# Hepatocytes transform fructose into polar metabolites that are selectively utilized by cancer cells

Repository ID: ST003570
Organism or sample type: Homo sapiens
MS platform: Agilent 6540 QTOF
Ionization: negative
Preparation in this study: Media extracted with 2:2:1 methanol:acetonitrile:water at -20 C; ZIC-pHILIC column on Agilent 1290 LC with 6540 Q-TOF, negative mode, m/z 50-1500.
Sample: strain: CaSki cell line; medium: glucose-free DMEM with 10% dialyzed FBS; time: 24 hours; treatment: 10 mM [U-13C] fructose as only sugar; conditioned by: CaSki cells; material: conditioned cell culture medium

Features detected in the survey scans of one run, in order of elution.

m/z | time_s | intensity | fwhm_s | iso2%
227.202 | 196 | 8.6e2 | 29 | -
422.984 | 196 | 7.9e2 | 10 | -
703.051 | 196 | 7.0e2 | 12 | -
325.191 | 196 | 6.2e2 | 6 | -
694.967 | 196 | 6.1e2 | 22 | -
468.147 | 197 | 1.7e3 | 16 | -
229.994 | 197 | 1.6e3 | 11 | -
748.114 | 197 | 1.5e3 | 10 | -
214.028 | 197 | 1.1e3 | 8 | -
324.980 | 197 | 1.1e3 | 10 | -
354.976 | 197 | 9.0e2 | 12 | -
707.193 | 197 | 7.7e2 | 15 | -
854.078 | 197 | 7.6e2 | 8 | -
1021.080 | 197 | 7.3e2 | 10 | -
470.155 | 197 | 6.4e2 | 7 | -
115.076 | 197 | 6.2e2 | 15 | -
764.085 | 198 | 1.1e3 | 6 | -
339.124 | 198 | 1.1e3 | 14 | -
770.093 | 198 | 1.1e3 | 9 | -
603.099 | 198 | 1.1e3 | 11 | -
379.007 | 198 | 9.7e2 | 17 | -
216.972 | 198 | 8.5e2 | 17 | -
937.098 | 198 | 7.9e2 | 8 | -
921.120 | 198 | 7.6e2 | 8 | -
432.095 | 198 | 6.7e2 | 5 | -
422.226 | 198 | 6.7e2 | 15 | -
318.028 | 198 | 6.4e2 | 5 | -
883.169 | 198 | 6.2e2 | 8 | -
1172.108 | 198 | 6.0e2 | 8 | -
218.969 | 198 | 5.9e2 | 9 | -
340.995 | 198 | 5.7e2 | 8 | -
323.028 | 199 | 1.7e3 | 9 | -
581.111 | 199 | 1.7e3 | 7 | -
133.053 | 199 | 1.6e3 | 8 | -
619.069 | 199 | 1.5e3 | 10 | -
230.989 | 199 | 1.2e3 | 21 | -
899.145 | 199 | 1.2e3 | 8 | -
484.020 | 199 | 1.1e3 | 11 | -
261.096 | 199 | 1.1e3 | 10 | -
191.025 | 199 | 1.1e3 | 14 | -
462.033 | 199 | 1.0e3 | 8 | -
422.219 | 199 | 8.5e2 | 7 | -
786.068 | 199 | 8.3e2 | 10 | -
732.141 | 199 | 8.1e2 | 7 | -
351.110 | 199 | 7.4e2 | 11 | -
582.121 | 199 | 7.3e2 | 6 | -
319.013 | 199 | 7.2e2 | 9 | -
207.988 | 199 | 6.5e2 | 10 | -
1043.064 | 199 | 6.4e2 | 7 | -
1104.101 | 199 | 5.8e2 | 5 | -
613.059 | 200 | 1.1e3 | 8 | -
915.112 | 200 | 1.0e3 | 6 | -
280.988 | 200 | 9.8e2 | 22 | -
332.993 | 200 | 9.4e2 | 12 | -
281.248 | 200 | 8.6e2 | 15 | -
754.123 | 200 | 7.1e2 | 7 | -
1088.118 | 200 | 7.0e2 | 7 | -
122.001 | 200 | 6.8e2 | 14 | -
1066.126 | 200 | 6.7e2 | 9 | -
506.003 | 200 | 6.6e2 | 8 | -
240.923 | 200 | 5.5e2 | 6 | -
297.038 | 201 | 1.5e3 | 11 | -
224.031 | 201 | 1.4e3 | 8 | -
152.023 | 201 | 1.2e3 | 7 | -
102.998 | 201 | 8.7e2 | 8 | -
635.043 | 201 | 8.6e2 | 10 | -
105.936 | 201 | 8.4e2 | 31 | -
469.154 | 201 | 7.1e2 | 9 | -
218.102 | 201 | 6.3e2 | 14 | -
488.962 | 201 | 6.2e2 | 14 | -
233.572 | 202 | 9.0e2 | 14 | -
149.006 | 202 | 8.7e2 | 13 | -
354.982 | 202 | 8.2e2 | 10 | -
251.976 | 202 | 6.4e2 | 15 | -
253.221 | 202 | 6.2e2 | 11 | -
719.025 | 202 | 6.0e2 | 12 | -
265.950 | 203 | 1.3e3 | 12 | -
201.113 | 203 | 9.8e2 | 14 | -
870.056 | 203 | 6.3e2 | 10 | -
741.006 | 203 | 6.0e2 | 14 | -
644.963 | 203 | 6.0e2 | 10 | -
324.984 | 204 | 9.4e2 | 9 | -
982.001 | 204 | 9.0e2 | 84 | -
135.033 | 204 | 8.8e2 | 13 | -
199.173 | 204 | 5.8e2 | 5 | -
107.935 | 204 | 5.7e2 | 18 | -
308.106 | 205 | 1.6e3 | 9 | -
828.655 | 205 | 1.6e3 | 21 | -
161.951 | 205 | 1.0e3 | 10 | -
328.910 | 205 | 8.6e2 | 11 | -
426.842 | 205 | 7.9e2 | 10 | -
188.978 | 206 | 1.6e3 | 13 | -
273.076 | 206 | 9.7e2 | 10 | -
287.933 | 206 | 9.7e2 | 28 | -
342.604 | 206 | 9.0e2 | 10 | -
490.974 | 206 | 7.0e2 | 14 | -
115.076 | 206 | 6.6e2 | 30 | -
311.956 | 207 | 1.3e3 | 7 | -
438.964 | 207 | 9.2e2 | 19 | -
145.987 | 207 | 8.2e2 | 10 | -
544.966 | 208 | 1.0e3 | 12 | -
205.866 | 208 | 7.9e2 | 15 | -
340.905 | 208 | 6.3e2 | 33 | -
206.915 | 208 | 6.2e2 | 27 | -
241.217 | 208 | 5.7e2 | 24 | -
218.098 | 208 | 5.4e2 | 7 | -
183.938 | 209 | 7.0e2 | 29 | -
71.014 | 209 | 6.0e2 | 31 | -
488.968 | 209 | 5.7e2 | 26 | -
220.042 | 210 | 9.0e2 | 9 | -
762.610 | 210 | 8.5e2 | 28 | -
124.992 | 210 | 8.3e2 | 13 | -
844.960 | 210 | 8.2e2 | 27 | -
944.949 | 210 | 7.7e2 | 11 | -
324.979 | 211 | 1.3e3 | 21 | -
169.103 | 211 | 1.2e3 | 5 | -
331.085 | 211 | 1.0e3 | 9 | -
329.152 | 211 | 8.7e2 | 7 | -
281.252 | 211 | 8.0e2 | 19 | -
286.011 | 211 | 7.1e2 | 9 | -
243.984 | 211 | 7.0e2 | 8 | -
122.000 | 211 | 6.8e2 | 10 | -
264.032 | 212 | 1.6e3 | 16 | -
699.608 | 212 | 1.5e3 | 17 | -
147.048 | 212 | 1.3e3 | 20 | -
91.032 | 212 | 1.0e3 | 11 | -
122.002 | 212 | 7.7e2 | 24 | -
700.620 | 212 | 7.5e2 | 7 | -
220.040 | 212 | 7.1e2 | 10 | -
294.181 | 213 | 1.2e3 | 21 | -
594.972 | 213 | 8.8e2 | 29 | -
133.012 | 213 | 7.9e2 | 12 | -
98.026 | 213 | 7.6e2 | 60 | -
127.899 | 213 | 7.4e2 | 28 | -
288.900 | 213 | 6.1e2 | 19 | -
763.607 | 213 | 5.9e2 | 49 | -
238.980 | 214 | 1.6e3 | 44 | -
367.112 | 214 | 1.3e3 | 13 | -
494.973 | 214 | 1.2e3 | 78 | -
98.966 | 214 | 1.0e3 | 16 | -
191.007 | 214 | 8.4e2 | 13 | -
388.974 | 214 | 7.9e2 | 52 | -
253.217 | 214 | 6.1e2 | 9 | -
143.031 | 214 | 5.4e2 | 12 | -
188.980 | 215 | 1.6e3 | 11 | -
60.022 | 215 | 1.1e3 | 10 | -
228.938 | 215 | 1.0e3 | 15 | -
239.143 | 215 | 7.2e2 | 7 | -
894.948 | 215 | 7.1e2 | 30 | -
121.029 | 216 | 1.3e3 | 13 | -
148.053 | 216 | 1.1e3 | 21 | -
145.981 | 216 | 8.1e2 | 22 | -
304.874 | 216 | 7.1e2 | 11 | -
149.056 | 216 | 6.1e2 | 8 | -
134.867 | 216 | 5.7e2 | 22 | -
62.998 | 216 | 5.4e2 | 10 | -
348.873 | 217 | 1.6e3 | 81 | -
214.836 | 217 | 1.3e3 | 77 | -
133.019 | 217 | 7.9e2 | 7 | -
104.017 | 218 | 1.3e3 | 8 | -
184.931 | 219 | 1.7e3 | 9 | -
119.036 | 219 | 1.1e3 | 15 | -
169.099 | 219 | 1.1e3 | 28 | -
366.852 | 219 | 9.4e2 | 10 | -
310.878 | 219 | 8.9e2 | 14 | -
448.797 | 219 | 7.5e2 | 8 | -
281.256 | 219 | 7.4e2 | 11 | -
132.869 | 219 | 6.4e2 | 16 | -
135.031 | 219 | 5.4e2 | 7 | -
432.817 | 220 | 7.3e2 | 16 | -
281.113 | 220 | 6.7e2 | 10 | -
170.998 | 220 | 6.4e2 | 27 | -
393.897 | 220 | 5.7e2 | 11 | -
95.060 | 221 | 7.2e2 | 6 | -
338.969 | 221 | 6.4e2 | 13 | -
157.122 | 221 | 6.4e2 | 11 | -
461.896 | 221 | 5.8e2 | 11 | -
311.173 | 222 | 8.9e2 | 11 | -
342.095 | 222 | 8.6e2 | 6 | -
694.961 | 222 | 8.0e2 | 34 | -
464.770 | 222 | 5.9e2 | 9 | -
437.805 | 222 | 5.6e2 | 25 | -
304.872 | 223 | 9.4e2 | 15 | -
165.993 | 223 | 8.1e2 | 12 | -
320.849 | 223 | 7.6e2 | 11 | -
544.972 | 224 | 1.0e3 | 20 | -
178.844 | 224 | 9.4e2 | 44 | -
238.118 | 224 | 6.3e2 | 12 | -
416.839 | 224 | 5.5e2 | 11 | -
117.961 | 225 | 1.6e3 | 29 | -
121.033 | 225 | 9.0e2 | 8 | -
307.119 | 225 | 8.4e2 | 6 | -
146.971 | 225 | 7.3e2 | 6 | -
131.045 | 225 | 5.5e2 | 6 | -
794.954 | 225 | 5.4e2 | 19 | -
173.059 | 226 | 1.5e3 | 26 | -
338.911 | 226 | 1.2e3 | 86 | -
228.942 | 226 | 1.1e3 | 8 | -
490.966 | 226 | 7.8e2 | 18 | -
260.896 | 227 | 1.6e3 | 12 | -
326.852 | 227 | 1.4e3 | 20 | -
158.993 | 227 | 7.4e2 | 7 | -
472.814 | 227 | 6.5e2 | 16 | -
213.014 | 227 | 6.0e2 | 9 | -
150.095 | 228 | 1.2e3 | 5 | -
230.990 | 228 | 1.2e3 | 6 | -
494.979 | 228 | 1.0e3 | 7 | -
432.822 | 228 | 9.2e2 | 30 | -
203.868 | 228 | 7.3e2 | 14 | -
294.185 | 229 | 1.0e3 | 10 | -
488.786 | 229 | 9.1e2 | 21 | -
426.840 | 229 | 9.1e2 | 25 | -
464.764 | 229 | 8.4e2 | 15 | -
281.253 | 229 | 8.0e2 | 14 | -
280.986 | 230 | 7.4e2 | 26 | -
504.760 | 230 | 6.1e2 | 6 | -
137.940 | 230 | 5.9e2 | 10 | -
248.070 | 230 | 5.8e2 | 10 | -
184.932 | 231 | 1.7e3 | 15 | -
326.855 | 231 | 1.6e3 | 41 | -
95.982 | 231 | 1.5e3 | 64 | -
428.841 | 231 | 1.0e3 | 59 | -
366.848 | 231 | 1.0e3 | 24 | -
227.205 | 231 | 9.3e2 | 12 | -
594.963 | 231 | 8.2e2 | 14 | -
196.940 | 231 | 8.2e2 | 31 | -
149.007 | 231 | 7.5e2 | 8 | -
115.004 | 231 | 7.4e2 | 30 | -
461.901 | 231 | 6.6e2 | 21 | -
744.961 | 231 | 5.4e2 | 22 | -
310.882 | 232 | 1.1e3 | 39 | -
320.844 | 232 | 9.1e2 | 9 | -
328.906 | 232 | 7.9e2 | 23 | -
762.602 | 232 | 6.0e2 | 20 | -
146.975 | 233 | 7.7e2 | 13 | -
238.927 | 234 | 7.3e2 | 4 | -
152.002 | 234 | 6.2e2 | 10 | -
101.989 | 235 | 1.4e3 | 30 | -
317.150 | 235 | 7.0e2 | 8 | -
102.057 | 236 | 1.3e3 | 17 | -
281.119 | 236 | 8.7e2 | 12 | -
199.176 | 236 | 8.1e2 | 8 | -
176.847 | 236 | 6.7e2 | 20 | -
260.894 | 237 | 1.8e3 | 18 | -
438.970 | 237 | 9.6e2 | 44 | -
231.040 | 237 | 7.7e2 | 8 | -
121.036 | 237 | 7.0e2 | 5 | -
288.900 | 237 | 5.7e2 | 13 | -
325.187 | 238 | 1.3e3 | 39 | -
105.937 | 238 | 9.1e2 | 27 | -
239.136 | 238 | 6.8e2 | 8 | -
132.869 | 238 | 6.5e2 | 17 | -
683.615 | 239 | 1.1e3 | 20 | -
183.936 | 239 | 9.3e2 | 5 | -
98.966 | 239 | 8.0e2 | 14 | -
134.869 | 239 | 7.9e2 | 16 | -
138.038 | 239 | 7.3e2 | 19 | -
307.116 | 240 | 1.2e3 | 18 | -
982.865 | 240 | 7.7e2 | 5 | -
281.116 | 240 | 7.0e2 | 7 | -
212.840 | 240 | 6.8e2 | 9 | -
701.617 | 240 | 6.3e2 | 20 | -
593.955 | 240 | 6.2e2 | 19 | -
180.840 | 240 | 5.6e2 | 14 | -
170.082 | 241 | 1.9e3 | 19 | -
686.209 | 241 | 9.9e2 | 15 | -
944.944 | 241 | 9.2e2 | 29 | -
844.946 | 241 | 7.8e2 | 35 | -
133.015 | 241 | 7.2e2 | 12 | -
339.204 | 241 | 7.2e2 | 37 | -
228.933 | 241 | 6.1e2 | 7 | -
994.948 | 242 | 1.1e3 | 96 | -
186.059 | 242 | 9.9e2 | 14 | -
488.964 | 242 | 7.9e2 | 15 | -
129.091 | 242 | 7.4e2 | 14 | -
338.975 | 242 | 6.9e2 | 19 | -
133.010 | 242 | 5.9e2 | 13 | -
243.981 | 242 | 5.7e2 | 14 | -
58.030 | 243 | 1.1e3 | 120 | -
131.188 | 243 | 8.4e2 | 11 | -
222.888 | 243 | 7.8e2 | 38 | -
139.007 | 243 | 6.9e2 | 8 | -
794.956 | 243 | 6.7e2 | 21 | -
71.015 | 243 | 6.1e2 | 10 | -
325.184 | 244 | 1.1e3 | 7 | -
98.969 | 244 | 7.3e2 | 15 | -
265.143 | 244 | 6.6e2 | 14 | -
298.864 | 244 | 6.4e2 | 37 | -
894.955 | 244 | 6.0e2 | 8 | -
388.974 | 245 | 1.0e3 | 22 | -
338.969 | 245 | 8.9e2 | 7 | -
594.971 | 245 | 8.1e2 | 16 | -
981.870 | 245 | 7.9e2 | 16 | -
282.896 | 245 | 7.0e2 | 18 | -
217.025 | 245 | 5.4e2 | 10 | -
226.079 | 246 | 1.3e3 | 8 | -
982.000 | 246 | 9.8e2 | 29 | -
95.063 | 246 | 7.7e2 | 16 | -
340.904 | 246 | 6.4e2 | 11 | -
135.031 | 246 | 5.8e2 | 6 | -
210.986 | 246 | 5.7e2 | 14 | -
617.842 | 246 | 5.4e2 | 8 | -
237.129 | 247 | 1.3e3 | 26 | -
169.101 | 247 | 8.0e2 | 21 | -
115.078 | 247 | 6.7e2 | 27 | -
184.969 | 248 | 1.8e3 | 5 | -
135.948 | 248 | 1.2e3 | 30 | -
338.907 | 248 | 1.0e3 | 10 | -
219.101 | 248 | 8.2e2 | 13 | -
762.614 | 248 | 6.4e2 | 11 | -
894.941 | 248 | 5.5e2 | 20 | -
227.202 | 249 | 1.0e3 | 14 | -
167.060 | 249 | 7.7e2 | 9 | -
150.130 | 249 | 7.5e2 | 6 | -
121.999 | 249 | 6.6e2 | 29 | -
146.980 | 249 | 6.4e2 | 19 | -
176.843 | 249 | 6.2e2 | 11 | -
320.849 | 250 | 1.1e3 | 16 | -
145.981 | 250 | 8.5e2 | 41 | -
123.991 | 250 | 6.5e2 | 6 | -
268.983 | 250 | 6.5e2 | 14 | -
350.875 | 250 | 5.9e2 | 21 | -
192.040 | 251 | 6.7e2 | 18 | -
570.734 | 251 | 6.1e2 | 34 | -
227.994 | 251 | 5.7e2 | 11 | -
107.938 | 251 | 5.4e2 | 7 | -
129.048 | 252 | 1.4e3 | 7 | -
464.764 | 252 | 7.1e2 | 12 | -
432.818 | 252 | 5.7e2 | 16 | -
118.006 | 253 | 6.0e2 | 9 | -
184.960 | 254 | 1.6e3 | 7 | -
150.095 | 254 | 1.2e3 | 10 | -
91.024 | 255 | 1.2e3 | 97 | -
428.836 | 255 | 9.5e2 | 30 | -
214.024 | 255 | 6.3e2 | 10 | -
426.838 | 256 | 9.6e2 | 53 | -
311.172 | 256 | 9.4e2 | 53 | -
214.027 | 256 | 7.9e2 | 14 | -
398.792 | 256 | 7.5e2 | 9 | -
382.823 | 257 | 1.1e3 | 50 | -
490.972 | 257 | 7.8e2 | 50 | -
586.713 | 257 | 5.6e2 | 22 | -
133.019 | 257 | 5.4e2 | 10 | -
217.026 | 258 | 7.2e2 | 14 | -
157.124 | 259 | 8.0e2 | 25 | -
143.108 | 259 | 7.3e2 | 30 | -
212.839 | 259 | 6.3e2 | 19 | -
129.044 | 260 | 1.2e3 | 5 | -
294.182 | 261 | 1.1e3 | 36 | -
281.252 | 261 | 8.6e2 | 32 | -
116.073 | 261 | 7.7e2 | 12 | -
340.910 | 261 | 7.2e2 | 7 | -
115.074 | 261 | 7.0e2 | 14 | -
350.870 | 261 | 6.2e2 | 13 | -
694.962 | 262 | 7.4e2 | 55 | -
233.003 | 262 | 6.4e2 | 7 | -
212.913 | 262 | 5.4e2 | 7 | -
184.932 | 263 | 1.5e3 | 8 | -
644.964 | 263 | 9.4e2 | 71 | -
101.988 | 263 | 8.8e2 | 10 | -
844.958 | 263 | 5.9e2 | 13 | -
184.970 | 264 | 1.7e3 | 23 | -
494.975 | 264 | 1.2e3 | 25 | -
310.880 | 264 | 7.8e2 | 49 | -
339.205 | 264 | 7.2e2 | 27 | -
794.960 | 264 | 6.9e2 | 18 | -
194.868 | 264 | 6.1e2 | 7 | -
154.920 | 264 | 5.4e2 | 6 | -
282.982 | 264 | 5.4e2 | 7 | -
348.869 | 265 | 1.1e3 | 11 | -
186.057 | 265 | 7.4e2 | 6 | -
238.112 | 265 | 6.1e2 | 8 | -
340.903 | 265 | 6.0e2 | 16 | -
297.154 | 265 | 5.9e2 | 6 | -
259.131 | 266 | 1.1e3 | 18 | -
227.205 | 266 | 1.0e3 | 26 | -
169.099 | 266 | 8.2e2 | 15 | -
253.218 | 266 | 7.4e2 | 20 | -
137.943 | 266 | 6.1e2 | 22 | -
239.135 | 266 | 5.8e2 | 7 | -
230.990 | 267 | 9.0e2 | 5 | -
358.805 | 267 | 7.4e2 | 28 | -
171.848 | 267 | 6.1e2 | 8 | -
288.977 | 267 | 5.7e2 | 20 | -
237.126 | 268 | 1.3e3 | 10 | -
266.743 | 268 | 8.5e2 | 28 | -
171.138 | 268 | 8.3e2 | 14 | -
241.221 | 268 | 6.3e2 | 13 | -
244.922 | 269 | 1.3e3 | 10 | -
188.979 | 269 | 1.2e3 | 10 | -
338.969 | 269 | 7.5e2 | 17 | -
794.947 | 269 | 6.8e2 | 7 | -
165.028 | 269 | 5.5e2 | 12 | -
226.079 | 270 | 1.2e3 | 21 | -
140.982 | 270 | 1.2e3 | 27 | -
266.746 | 270 | 1.0e3 | 13 | -
231.043 | 270 | 9.4e2 | 23 | -
215.072 | 270 | 9.1e2 | 11 | -
121.031 | 270 | 8.3e2 | 12 | -
438.969 | 270 | 8.1e2 | 29 | -
